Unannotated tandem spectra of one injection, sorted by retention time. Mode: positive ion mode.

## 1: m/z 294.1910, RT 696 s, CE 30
51.9511 <100>
53.5800 <91>
80.1956 <86>
89.1387 <89>
90.1568 <82>
124.2654 <81>
131.9268 <85>
227.5856 <85>

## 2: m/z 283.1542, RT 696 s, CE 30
88.0711 <91>
93.0473 <81>
101.0950 <84>
117.8381 <81>
123.0811 <84>
138.1234 <94>
173.1084 <93>
174.2048 <83>
196.1824 <97>
211.2634 <81>
222.9661 <85>
232.9079 <89>
240.1570 <84>
255.9737 <100>

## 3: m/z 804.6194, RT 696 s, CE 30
111.9463 <14>
160.0126 <17>
184.0731 <100>
290.3411 <17>

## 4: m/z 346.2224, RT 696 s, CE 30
74.0187 <100>
88.1119 <100>
121.8486 <82>
199.0625 <82>

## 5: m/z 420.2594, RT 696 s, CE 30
50.8797 <96>
90.3070 <82>
90.5884 <100>
199.1254 <87>
199.9752 <87>

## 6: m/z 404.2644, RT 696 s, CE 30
54.6428 <27>
65.5464 <32>
67.4678 <31>
88.1121 <100>
88.4792 <31>
99.0433 <36>

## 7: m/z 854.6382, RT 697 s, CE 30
130.8912 <9>
184.0731 <100>
247.9682 <10>
335.8806 <9>
345.3943 <10>

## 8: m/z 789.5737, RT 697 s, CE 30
122.1379 <26>
184.0737 <86>
334.6651 <25>
348.4005 <28>
603.5365 <100>
715.2110 <28>
722.4843 <26>

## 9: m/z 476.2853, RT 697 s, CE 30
59.9919 <86>
60.6255 <100>
112.6381 <85>

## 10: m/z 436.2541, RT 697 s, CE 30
57.0698 <24>
71.9952 <19>
149.0236 <100>
167.0347 <22>
388.1938 <17>

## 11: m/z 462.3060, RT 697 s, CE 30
88.1120 <100>
102.1276 <95>
105.1311 <77>
165.8440 <66>
219.1375 <75>
419.0277 <87>

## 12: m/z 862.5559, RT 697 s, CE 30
135.9436 <17>
146.9822 <70>
184.0745 <26>
575.5002 <36>
597.4872 <56>
721.4807 <55>
780.5483 <100>

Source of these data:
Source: Caenorhabditis elegans
Instrument: Thermo Orbitrap ID-X Tribrid
Genotype: osm-8(dr170) mutant
Method: positive mode lipidomics, C18
Material: whole worms (day 1 adults)
Medium: NGM plates with OP50, 51 mM NaCl
Time: day 1 adult
Sample: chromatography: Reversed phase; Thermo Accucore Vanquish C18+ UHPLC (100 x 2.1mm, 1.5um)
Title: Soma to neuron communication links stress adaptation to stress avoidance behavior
